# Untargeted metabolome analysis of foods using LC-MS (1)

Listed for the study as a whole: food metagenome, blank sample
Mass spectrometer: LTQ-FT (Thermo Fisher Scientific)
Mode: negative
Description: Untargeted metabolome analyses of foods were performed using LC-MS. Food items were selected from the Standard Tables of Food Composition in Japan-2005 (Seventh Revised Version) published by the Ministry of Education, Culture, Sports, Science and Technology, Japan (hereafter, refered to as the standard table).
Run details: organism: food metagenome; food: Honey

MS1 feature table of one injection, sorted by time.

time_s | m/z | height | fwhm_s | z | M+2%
1125 | 552.398 | 2.6e4 | 16 | - | -
1125 | 783.227 | 1.7e4 | 14 | - | -
1125 | 587.050 | 1.7e4 | 6 | - | -
1125 | 534.140 | 1.6e4 | 8 | - | -
1125 | 394.573 | 1.5e4 | 16 | - | -
1125 | 243.061 | 1.4e4 | 8 | - | -
1125 | 502.182 | 1.4e4 | 16 | - | -
1125 | 460.334 | 1.4e4 | 20 | - | -
1125 | 542.166 | 1.2e4 | 8 | - | -
1125 | 1110.070 | 1.2e4 | 18 | - | -
1125 | 559.145 | 1.2e4 | 8 | - | -
1125 | 405.112 | 8.9e3 | 10 | - | -
1125 | 481.776 | 8.5e3 | 77 | - | -
1125 | 946.282 | 8.3e3 | 8 | - | -
1125 | 842.103 | 7.5e3 | 32 | - | -
1125 | 333.091 | 7.4e3 | 10 | - | -
1125 | 451.068 | 7.3e3 | 78 | - | -
1125 | 545.166 | 6.8e3 | 25 | - | -
1125 | 519.959 | 6.5e3 | 46 | - | -
1125 | 721.192 | 6.3e3 | 14 | - | -
1125 | 558.578 | 6.2e3 | 52 | - | -
1125 | 465.120 | 6.1e3 | 67 | - | -
1127 | 666.216 | 4.9e4 | 8 | 1 | -
1127 | 621.180 | 4.8e4 | 18 | - | -
1127 | 429.121 | 4.3e4 | 14 | 1 | 9
1127 | 383.116 | 3.1e4 | 12 | - | -
1127 | 603.170 | 2.3e4 | 20 | - | -
1127 | 424.930 | 2.0e4 | 26 | - | -
1127 | 394.578 | 2.0e4 | 12 | - | -
1127 | 309.080 | 1.8e4 | 20 | - | -
1127 | 471.130 | 1.6e4 | 12 | - | -
1127 | 756.245 | 1.4e4 | 8 | - | -
1127 | 513.140 | 1.4e4 | 14 | - | -
1127 | 645.179 | 1.1e4 | 32 | - | -
1127 | 265.055 | 1.0e4 | 12 | - | -
1127 | 633.180 | 9.6e3 | 8 | - | -
1127 | 516.228 | 8.7e3 | 141 | - | -
1127 | 480.810 | 7.6e3 | 170 | - | -
1127 | 957.115 | 7.1e3 | 183 | - | -
1127 | 520.964 | 6.7e3 | 41 | - | -
